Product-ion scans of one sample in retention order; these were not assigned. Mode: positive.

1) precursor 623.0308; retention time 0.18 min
**dominant (30-100%)** 540.005 / 623.031
**intermediate (10-30%)** 331.952 / 393.972 / 455.987 / 475.993 / 477.988 / 558.019
**minor (0-10%)** 289.949 / 290.928 / 351.956 / 413.980 / 415.982 / 541.008

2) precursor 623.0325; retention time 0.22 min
**dominant (30-100%)** 477.990 / 540.004 / 623.034
**intermediate (10-30%)** 393.972 / 413.983 / 455.990 / 475.989 / 558.021
**minor (0-10%)** 267.940 / 269.944 / 289.942 / 415.962 / 478.978 / 541.004

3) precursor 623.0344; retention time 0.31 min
**dominant (30-100%)** 540.005 / 558.012 / 623.033
**intermediate (10-30%)** 393.967 / 455.988 / 475.995 / 477.989
**minor (0-10%)** 248.982 / 291.933 / 351.957 / 413.972 / 415.966 / 457.981 / 541.008

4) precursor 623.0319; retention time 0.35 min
**dominant (30-100%)** 540.009 / 623.032
**intermediate (10-30%)** 393.969 / 413.982 / 455.985 / 475.990 / 477.990 / 541.014 / 558.015
**minor (0-10%)** 247.932 / 269.936 / 289.949 / 333.946 / 415.970

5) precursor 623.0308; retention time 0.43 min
**dominant (30-100%)** 477.992 / 540.007 / 558.015 / 623.034
**intermediate (10-30%)** 331.948 / 393.968 / 413.974 / 415.971 / 455.989 / 475.994 / 541.006
**minor (0-10%)** 289.945 / 351.962 / 416.945

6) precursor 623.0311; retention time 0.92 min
**dominant (30-100%)** 477.989 / 540.004 / 623.033
**intermediate (10-30%)** 393.971 / 413.973 / 415.973 / 455.987 / 475.987 / 541.004 / 558.016
**minor (0-10%)** 289.942 / 331.950 / 351.962 / 457.975

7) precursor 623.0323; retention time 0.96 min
**dominant (30-100%)** 477.988 / 540.004 / 558.013 / 623.031
**intermediate (10-30%)** 393.969 / 455.987 / 475.992 / 541.005
**minor (0-10%)** 291.939 / 311.945 / 331.954 / 413.984 / 415.971 / 457.983

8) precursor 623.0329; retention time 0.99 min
**dominant (30-100%)** 540.007 / 623.031
**intermediate (10-30%)** 415.968 / 455.986 / 475.995 / 477.988 / 541.007 / 558.021
**minor (0-10%)** 269.934 / 289.941 / 331.948 / 351.958 / 393.969 / 413.979

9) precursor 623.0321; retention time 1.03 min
**dominant (30-100%)** 477.990 / 540.005 / 558.013 / 623.034
**intermediate (10-30%)** 393.970 / 415.969 / 455.987 / 475.995 / 541.008
**minor (0-10%)** 289.938 / 290.926 / 331.957 / 411.980 / 413.980

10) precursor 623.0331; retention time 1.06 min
**dominant (30-100%)** 477.992 / 540.004 / 623.033
**intermediate (10-30%)** 331.950 / 351.958 / 393.972 / 413.981 / 415.969 / 455.985 / 475.991 / 558.020
**minor (0-10%)** 329.952 / 457.979 / 541.001

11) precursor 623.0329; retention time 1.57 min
**dominant (30-100%)** 477.988 / 540.006 / 558.017 / 623.032
**intermediate (10-30%)** 331.954 / 393.970 / 413.982 / 415.967 / 475.990
**minor (0-10%)** 289.940 / 333.948 / 353.949 / 455.982 / 541.009

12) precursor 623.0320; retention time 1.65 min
**dominant (30-100%)** 477.989 / 540.005 / 623.030
**intermediate (10-30%)** 331.951 / 393.971 / 413.980 / 415.966 / 455.987 / 475.991 / 558.015
**minor (0-10%)** 288.933 / 289.943 / 541.013 / 559.019

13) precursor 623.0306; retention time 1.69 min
**dominant (30-100%)** 477.988 / 540.007 / 623.032
**intermediate (10-30%)** 393.970 / 413.979 / 541.010 / 558.018
**minor (0-10%)** 287.943 / 331.948 / 351.956 / 415.969 / 455.985 / 475.993 / 559.027

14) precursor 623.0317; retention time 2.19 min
**dominant (30-100%)** 477.987 / 540.005 / 623.032
**intermediate (10-30%)** 351.957 / 393.971 / 413.974 / 415.973 / 455.991 / 475.988 / 541.007 / 558.015
**minor (0-10%)** 289.939 / 331.948 / 411.980

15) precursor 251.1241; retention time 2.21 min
**dominant (30-100%)** 193.049 / 211.059
**intermediate (10-30%)** 123.043 / 137.059 / 147.043 / 165.054 / 169.048 / 182.057 / 207.063 / 225.074
**minor (0-10%)** 105.067 / 119.049 / 151.040 / 183.065

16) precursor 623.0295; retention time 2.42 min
**dominant (30-100%)** 540.005 / 558.011 / 623.029
**intermediate (10-30%)** 393.968 / 413.980 / 415.969 / 475.992 / 477.987 / 541.005
**minor (0-10%)** 269.921 / 331.951 / 351.966 / 455.987 / 457.980

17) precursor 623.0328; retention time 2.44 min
**dominant (30-100%)** 477.988 / 540.003 / 623.032
**intermediate (10-30%)** 393.967 / 415.973 / 455.985 / 475.998 / 558.016
**minor (0-10%)** 287.946 / 289.943 / 311.943 / 331.952 / 413.979 / 541.007

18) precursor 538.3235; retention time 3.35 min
**dominant (30-100%)** 100.110 / 157.132 / 185.128
**intermediate (10-30%)** 158.136
**minor (0-10%)** 186.132

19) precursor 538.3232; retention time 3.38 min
**dominant (30-100%)** 157.132 / 185.127
**intermediate (10-30%)** 100.112 / 267.117 / 269.139 / 295.149 / 323.144
**minor (0-10%)** 219.062 / 237.110 / 251.124 / 265.108 / 295.117 / 297.125 / 366.191

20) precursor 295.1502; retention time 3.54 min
**dominant (30-100%)** 146.023 / 223.075
**intermediate (10-30%)** 91.052 / 123.080 / 135.042 / 147.042 / 175.074 / 237.107 / 251.070 / 279.068 / 295.150
**minor (0-10%)** 118.064 / 123.040 / 133.101

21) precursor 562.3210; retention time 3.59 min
**dominant (30-100%)** 429.284 / 473.275 / 562.323
**intermediate (10-30%)** 364.185 / 389.215 / 430.285 / 474.277
**minor (0-10%)** 210.149 / 264.131 / 265.117 / 318.179 / 359.202 / 365.191 / 475.282

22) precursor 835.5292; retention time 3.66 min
**dominant (30-100%)** 128.105 / 156.100 / 227.174
**intermediate (10-30%)** 228.178
**minor (0-10%)** 157.103 / 199.180 / 256.164

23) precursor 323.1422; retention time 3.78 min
**dominant (30-100%)** 247.085 / 303.072
**intermediate (10-30%)** 91.055 / 150.092 / 248.087
**minor (0-10%)** 111.044 / 116.045 / 123.077 / 163.112 / 178.121 / 209.073 / 219.102 / 275.078 / 304.079

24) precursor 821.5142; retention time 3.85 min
**dominant (30-100%)** 451.292
**intermediate (10-30%)** 100.111 / 296.196 / 324.192 / 439.292 / 452.294
**minor (0-10%)** 72.080 / 325.195

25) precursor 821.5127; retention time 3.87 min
**dominant (30-100%)** 451.291
**intermediate (10-30%)** 100.111 / 213.122 / 296.196 / 324.191 / 439.291 / 452.294
**minor (0-10%)** 72.080 / 312.192 / 325.193 / 440.294 / 453.299

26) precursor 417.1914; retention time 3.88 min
**dominant (30-100%)** 259.132 / 331.116
**intermediate (10-30%)** 121.100 / 219.063 / 260.134 / 271.096 / 303.121 / 332.122
**minor (0-10%)** 201.088 / 202.098 / 220.068 / 238.087 / 285.113 / 287.127

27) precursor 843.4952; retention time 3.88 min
**dominant (30-100%)** 843.495
**intermediate (10-30%)** 607.342 / 716.441 / 734.445 / 735.455
**minor (0-10%)** 197.075 / 237.110 / 255.116 / 439.288 / 608.346 / 619.342 / 728.437 / 729.438 / 746.443

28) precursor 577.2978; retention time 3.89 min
**dominant (30-100%)** 441.243
**intermediate (10-30%)** 285.133 / 442.247 / 577.296
**minor (0-10%)** 123.041 / 125.058 / 137.055 / 205.084 / 219.063 / 221.074 / 237.113 / 323.141 / 354.163 / 575.287

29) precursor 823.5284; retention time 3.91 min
**dominant (30-100%)** 213.123 / 439.291 / 451.292
**intermediate (10-30%)** 100.111 / 312.191 / 440.295 / 452.293
**minor (0-10%)** 214.124 / 296.195 / 313.195 / 324.192 / 441.297

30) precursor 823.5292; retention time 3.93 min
**dominant (30-100%)** 213.123 / 439.291 / 451.291
**intermediate (10-30%)** 100.111 / 312.191 / 437.276 / 440.293 / 452.294
**minor (0-10%)** 185.127 / 214.122 / 296.196 / 324.193

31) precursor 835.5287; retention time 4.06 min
**dominant (30-100%)** 451.291
**intermediate (10-30%)** 100.111 / 296.196 / 324.191 / 452.295
**minor (0-10%)** 453.297

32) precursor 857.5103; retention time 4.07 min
**dominant (30-100%)** 746.443 / 857.511
**intermediate (10-30%)** 619.343 / 728.432 / 729.434 / 747.446
**minor (0-10%)** 452.292 / 620.346 / 748.451

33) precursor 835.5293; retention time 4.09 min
**dominant (30-100%)** 451.291
**intermediate (10-30%)** 100.111 / 296.196 / 324.191 / 452.295
**minor (0-10%)** 72.080

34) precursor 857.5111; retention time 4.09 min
**dominant (30-100%)** 746.442 / 857.511
**intermediate (10-30%)** 619.343 / 728.430 / 729.435 / 747.445
**minor (0-10%)** 452.294 / 620.345 / 730.437 / 748.447

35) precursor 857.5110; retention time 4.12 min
**dominant (30-100%)** 746.443 / 857.510
**intermediate (10-30%)** 619.343 / 728.430 / 729.437 / 747.446
**minor (0-10%)** 451.293 / 452.294 / 620.346 / 730.438 / 748.452

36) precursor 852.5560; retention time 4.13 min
**dominant (30-100%)** 451.291 / 619.344 / 728.435 / 746.441
**intermediate (10-30%)** 100.112 / 324.190 / 452.293
**minor (0-10%)** 256.166 / 296.197 / 383.262 / 466.289 / 620.342 / 747.443 / 838.529

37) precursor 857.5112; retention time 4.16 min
**dominant (30-100%)** 619.347 / 728.431 / 746.443 / 857.513
**intermediate (10-30%)** 747.443 / 855.495
**minor (0-10%)** 100.111 / 123.040 / 256.166 / 454.328 / 620.344 / 729.432 / 730.436 / 748.440

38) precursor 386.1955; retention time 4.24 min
**dominant (30-100%)** 150.054
**intermediate (10-30%)** 138.053 / 191.141 / 219.064
**minor (0-10%)** 120.043 / 151.056 / 161.094 / 185.131 / 192.144 / 203.141 / 220.069 / 231.138 / 386.197

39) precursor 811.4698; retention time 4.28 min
**dominant (30-100%)** 811.470
**minor (0-10%)** 123.041 / 195.099 / 219.063 / 223.092 / 249.107 / 267.121 / 316.282 / 353.229 / 403.204 / 441.208 / 458.241 / 783.495 / 809.414

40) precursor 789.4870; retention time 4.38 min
**dominant (30-100%)** 100.110 / 242.150 / 369.250 / 421.243 / 789.487
**intermediate (10-30%)** 157.131 / 181.083 / 227.175 / 280.264 / 294.184 / 322.173 / 370.252 / 548.341 / 675.451

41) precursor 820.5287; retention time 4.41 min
**dominant (30-100%)** 100.111 / 256.165 / 383.265 / 421.231 / 803.503 / 804.506
**intermediate (10-30%)** 227.175 / 257.168 / 421.730 / 548.345 / 676.403 / 677.406 / 805.510
**minor (0-10%)** 384.269

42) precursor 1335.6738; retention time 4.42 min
**dominant (30-100%)** 825.484 / 826.489
**intermediate (10-30%)** 827.492

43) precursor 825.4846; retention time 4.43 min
**dominant (30-100%)** 825.485
**minor (0-10%)** 256.164 / 318.300 / 398.242 / 421.228 / 742.449 / 797.492

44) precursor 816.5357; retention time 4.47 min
**dominant (30-100%)** 100.111 / 256.165 / 270.181 / 397.278
**intermediate (10-30%)** 156.097 / 257.170 / 271.186 / 383.265 / 548.347 / 549.346 / 561.376 / 675.440 / 690.425 / 816.533

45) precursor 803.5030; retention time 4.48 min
**dominant (30-100%)** 100.111 / 256.164 / 548.342 / 803.509
**intermediate (10-30%)** 123.040 / 195.095 / 257.169 / 383.265 / 421.244 / 676.405 / 677.398
**minor (0-10%)** 137.055 / 227.176 / 265.137

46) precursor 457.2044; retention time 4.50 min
**dominant (30-100%)** 231.064
**intermediate (10-30%)** 121.062 / 135.043 / 232.066
**minor (0-10%)** 123.041 / 137.054 / 165.053 / 181.081 / 219.063 / 237.108

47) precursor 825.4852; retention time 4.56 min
**dominant (30-100%)** 825.485
**minor (0-10%)** 421.230 / 797.486

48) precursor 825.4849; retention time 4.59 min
**dominant (30-100%)** 825.485
**minor (0-10%)** 421.229 / 504.284 / 618.360 / 631.377 / 797.491

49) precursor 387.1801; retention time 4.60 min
**dominant (30-100%)** 219.064
**intermediate (10-30%)** 220.068 / 302.130
**minor (0-10%)** 191.069

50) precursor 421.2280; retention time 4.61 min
**dominant (30-100%)** 208.132 / 317.667
**intermediate (10-30%)** 209.135 / 219.063 / 318.168 / 421.231
**minor (0-10%)** 123.077 / 166.086 / 179.104 / 220.138 / 262.147 / 309.132 / 419.247 / 419.280

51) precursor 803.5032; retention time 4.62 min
**dominant (30-100%)** 100.111 / 242.150 / 369.249 / 407.264 / 435.260 / 562.360 / 803.504
**intermediate (10-30%)** 185.127 / 308.197 / 336.192 / 370.253 / 436.263 / 563.363 / 676.403

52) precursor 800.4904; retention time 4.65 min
**dominant (30-100%)** 800.490
**minor (0-10%)** 100.111 / 123.040 / 242.149 / 256.163 / 369.252 / 435.263 / 548.342 / 562.363 / 645.397 / 676.403 / 772.496

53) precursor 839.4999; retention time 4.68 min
**dominant (30-100%)** 839.500
**minor (0-10%)** 208.132 / 428.237 / 428.738 / 811.505 / 819.525

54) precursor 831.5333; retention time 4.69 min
**dominant (30-100%)** 100.111 / 256.164 / 562.359 / 690.418 / 817.518 / 818.520
**intermediate (10-30%)** 208.131 / 227.174 / 270.180 / 383.265 / 420.249 / 428.236 / 435.259 / 563.362

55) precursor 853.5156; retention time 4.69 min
**dominant (30-100%)** 256.161 / 853.518
**intermediate (10-30%)** 185.128 / 208.128 / 209.137 / 257.172 / 351.713 / 436.218 / 563.376 / 634.367 / 691.429 / 827.496 / 828.488 / 841.474

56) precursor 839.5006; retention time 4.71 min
**dominant (30-100%)** 839.502
**minor (0-10%)** 208.132 / 256.165 / 324.673 / 428.237 / 428.740 / 429.240 / 632.377 / 811.506 / 819.526

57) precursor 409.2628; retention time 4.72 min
**dominant (30-100%)** 100.111 / 256.164 / 308.196
**intermediate (10-30%)** 309.199 / 336.192 / 407.265
**minor (0-10%)** 72.080 / 84.080 / 101.114 / 129.064 / 157.132 / 257.168 / 335.205 / 337.193

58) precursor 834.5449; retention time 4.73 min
**dominant (30-100%)** 256.165 / 428.237 / 562.360 / 690.419 / 817.519 / 818.523
**intermediate (10-30%)** 100.111 / 227.174 / 383.265 / 428.738 / 435.260 / 563.362 / 691.423 / 819.525

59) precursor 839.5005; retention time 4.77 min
**dominant (30-100%)** 839.501
**minor (0-10%)** 811.503

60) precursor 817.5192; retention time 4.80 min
**dominant (30-100%)** 100.111 / 256.165 / 562.359 / 690.419 / 817.520
**intermediate (10-30%)** 227.173 / 257.169 / 383.265 / 407.266 / 435.261 / 563.364 / 691.423
**minor (0-10%)** 156.101 / 436.263

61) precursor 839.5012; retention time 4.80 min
**dominant (30-100%)** 839.501
**minor (0-10%)** 255.125 / 428.739 / 518.293 / 811.506

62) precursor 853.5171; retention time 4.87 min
**dominant (30-100%)** 853.518
**minor (0-10%)** 123.039 / 123.081 / 137.057 / 195.094 / 209.077 / 235.131 / 255.119 / 293.138 / 345.142 / 481.235 / 483.245 / 825.509 / 851.450

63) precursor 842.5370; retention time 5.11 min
**dominant (30-100%)** 842.537
**minor (0-10%)** 645.395

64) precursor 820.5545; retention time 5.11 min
**dominant (30-100%)** 100.111 / 227.175 / 256.165 / 383.265 / 565.397 / 820.556
**intermediate (10-30%)** 156.101 / 257.168 / 384.268 / 438.296 / 566.399 / 693.454
**minor (0-10%)** 439.300 / 694.460

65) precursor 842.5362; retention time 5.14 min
**dominant (30-100%)** 842.536
**minor (0-10%)** 518.296 / 604.372 / 645.398 / 756.471 / 814.541 / 839.496 / 840.504

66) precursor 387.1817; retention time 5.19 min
**dominant (30-100%)** 150.054 / 219.064
**intermediate (10-30%)** 106.063 / 191.069 / 220.067

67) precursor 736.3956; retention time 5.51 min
**dominant (30-100%)** 123.041 / 123.080 / 137.056 / 181.083 / 197.077 / 209.078 / 255.118 / 337.161 / 341.155 / 346.268 / 413.108 / 415.106 / 417.205 / 733.346

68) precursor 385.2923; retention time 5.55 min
**dominant (30-100%)** 219.064 / 385.292
**minor (0-10%)** 123.039 / 183.061 / 191.070 / 220.068 / 255.119

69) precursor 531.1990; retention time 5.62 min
**dominant (30-100%)** 364.091
**intermediate (10-30%)** 123.040 / 219.065 / 251.124 / 363.085 / 365.089 / 529.275
**minor (0-10%)** 181.081 / 195.097 / 197.084 / 209.077 / 211.095 / 267.119 / 531.202

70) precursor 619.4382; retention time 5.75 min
**dominant (30-100%)** 619.439
**intermediate (10-30%)** 540.004
**minor (0-10%)** 123.039 / 181.082 / 193.083 / 197.077 / 209.079 / 255.113 / 329.157 / 388.240 / 455.981 / 475.993 / 477.983 / 558.018

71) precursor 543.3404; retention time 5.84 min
**dominant (30-100%)** 407.241 / 543.341
**intermediate (10-30%)** 408.241 / 487.279
**minor (0-10%)** 121.101 / 123.041 / 139.072 / 149.074 / 151.073 / 181.080 / 193.082 / 209.078 / 219.064 / 411.302

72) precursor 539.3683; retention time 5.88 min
**dominant (30-100%)** 321.181 / 407.240
**intermediate (10-30%)** 395.254
**minor (0-10%)** 123.041 / 151.076 / 163.072 / 181.083 / 195.099 / 237.107 / 279.115 / 289.155 / 293.185 / 317.148 / 322.187

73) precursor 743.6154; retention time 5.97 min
**dominant (30-100%)** 106.048 / 123.040 / 137.056 / 372.314 / 488.299 / 489.306
**intermediate (10-30%)** 181.084 / 195.099 / 197.078 / 209.077 / 253.138 / 255.122 / 351.179 / 397.186

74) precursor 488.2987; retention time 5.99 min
**dominant (30-100%)** 488.300
**minor (0-10%)** 111.079 / 123.040 / 123.077 / 197.079 / 223.094 / 264.121 / 267.118 / 431.357 / 432.235 / 433.247 / 434.251 / 447.288 / 485.262

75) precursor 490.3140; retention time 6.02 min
**dominant (30-100%)** 488.298 / 490.313
**intermediate (10-30%)** 487.364
**minor (0-10%)** 123.079 / 137.056 / 193.083 / 195.099 / 209.077 / 223.094 / 241.087 / 277.144 / 283.115 / 434.248 / 488.375

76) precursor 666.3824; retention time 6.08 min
**dominant (30-100%)** 407.240
**intermediate (10-30%)** 151.072 / 295.152 / 408.242
**minor (0-10%)** 123.040 / 138.064 / 152.079 / 181.083 / 266.150 / 280.163 / 296.152 / 309.166 / 409.241 / 423.236

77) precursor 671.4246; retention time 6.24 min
**dominant (30-100%)** 360.214 / 407.240 / 671.425
**minor (0-10%)** 123.040 / 266.148 / 361.217 / 408.244 / 615.360

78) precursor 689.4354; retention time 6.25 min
**dominant (30-100%)** 689.435
**intermediate (10-30%)** 123.040 / 137.055 / 181.083 / 195.099 / 197.080 / 255.121 / 687.399
**minor (0-10%)** 209.078 / 237.108 / 267.120 / 329.156 / 341.159 / 369.189

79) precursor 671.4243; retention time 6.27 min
**dominant (30-100%)** 360.214 / 407.240 / 671.425
**intermediate (10-30%)** 361.216 / 408.243
**minor (0-10%)** 123.040 / 151.071 / 409.246 / 615.357

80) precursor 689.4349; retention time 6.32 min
**dominant (30-100%)** 689.436
**minor (0-10%)** 123.040 / 137.056 / 195.096 / 197.077 / 209.078 / 237.108 / 253.101 / 255.119 / 329.155 / 351.172 / 517.323 / 633.371 / 634.374

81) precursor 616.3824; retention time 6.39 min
**dominant (30-100%)** 616.383
**minor (0-10%)** 123.040 / 137.054 / 181.082 / 244.132 / 246.149 / 290.138 / 486.247 / 488.258 / 504.256 / 560.320 / 561.326 / 562.334 / 563.336

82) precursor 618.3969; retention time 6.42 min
**dominant (30-100%)** 616.382 / 618.398
**intermediate (10-30%)** 560.321
**minor (0-10%)** 105.032 / 123.040 / 195.098 / 209.077 / 255.119 / 279.153 / 295.096 / 329.154 / 369.168 / 562.338 / 615.454

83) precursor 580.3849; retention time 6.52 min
**dominant (30-100%)** 404.243 / 580.386
**intermediate (10-30%)** 302.174 / 330.170 / 348.180 / 362.232 / 478.316 / 524.322
**minor (0-10%)** 228.102 / 274.109 / 376.248 / 405.245 / 422.254 / 479.318

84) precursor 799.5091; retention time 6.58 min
**dominant (30-100%)** 799.508
**intermediate (10-30%)** 279.155 / 407.241 / 488.297 / 663.408
**minor (0-10%)** 123.040 / 184.073 / 280.160 / 360.213 / 408.244 / 489.300 / 664.411 / 743.446 / 797.497

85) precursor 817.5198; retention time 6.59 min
**dominant (30-100%)** 817.519
**minor (0-10%)** 123.041 / 137.056 / 181.082 / 193.085 / 195.096 / 197.076 / 209.076 / 211.090 / 255.120 / 329.151 / 443.235 / 814.502 / 815.490

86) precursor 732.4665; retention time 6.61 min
**dominant (30-100%)** 732.467
**minor (0-10%)** 602.329 / 676.403 / 677.407 / 730.451

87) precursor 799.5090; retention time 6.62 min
**dominant (30-100%)** 407.240 / 488.298 / 799.509
**intermediate (10-30%)** 408.244 / 489.303 / 663.408
**minor (0-10%)** 151.072 / 184.072 / 195.099 / 219.122 / 347.207 / 578.350 / 664.415 / 732.470

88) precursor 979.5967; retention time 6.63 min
**dominant (30-100%)** 976.602 / 977.598 / 979.598
**intermediate (10-30%)** 732.463 / 733.476
**minor (0-10%)** 123.038 / 181.079 / 209.080 / 235.132 / 413.181 / 541.277 / 627.375 / 649.394 / 699.355

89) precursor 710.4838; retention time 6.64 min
**dominant (30-100%)** 284.127 / 286.143 / 302.138 / 312.122 / 330.133 / 348.144 / 376.139 / 386.196
**intermediate (10-30%)** 314.138 / 331.137 / 358.127 / 358.200 / 374.122 / 404.206

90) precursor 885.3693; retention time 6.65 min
**dominant (30-100%)** 119.084 / 767.289 / 807.323 / 885.369
**intermediate (10-30%)** 649.211 / 689.242 / 690.245 / 768.296 / 808.325
**minor (0-10%)** 377.055 / 455.102 / 495.133 / 571.165 / 650.211

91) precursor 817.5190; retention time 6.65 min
**dominant (30-100%)** 817.518
**minor (0-10%)** 123.041 / 137.054 / 181.081 / 193.081 / 195.096 / 197.076 / 221.114 / 237.104 / 267.123 / 645.407 / 761.458 / 762.463 / 814.523

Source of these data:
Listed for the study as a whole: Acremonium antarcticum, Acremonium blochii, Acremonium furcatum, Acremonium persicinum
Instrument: impact HD
Preparation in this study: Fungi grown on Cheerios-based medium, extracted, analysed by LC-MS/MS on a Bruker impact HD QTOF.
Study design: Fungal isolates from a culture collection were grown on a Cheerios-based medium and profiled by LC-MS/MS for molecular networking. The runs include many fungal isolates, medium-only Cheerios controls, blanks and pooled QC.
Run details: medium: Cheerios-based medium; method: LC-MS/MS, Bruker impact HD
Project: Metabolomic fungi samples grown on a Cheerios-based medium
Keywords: Metabolomic, fungi, Microbes, Cheerios
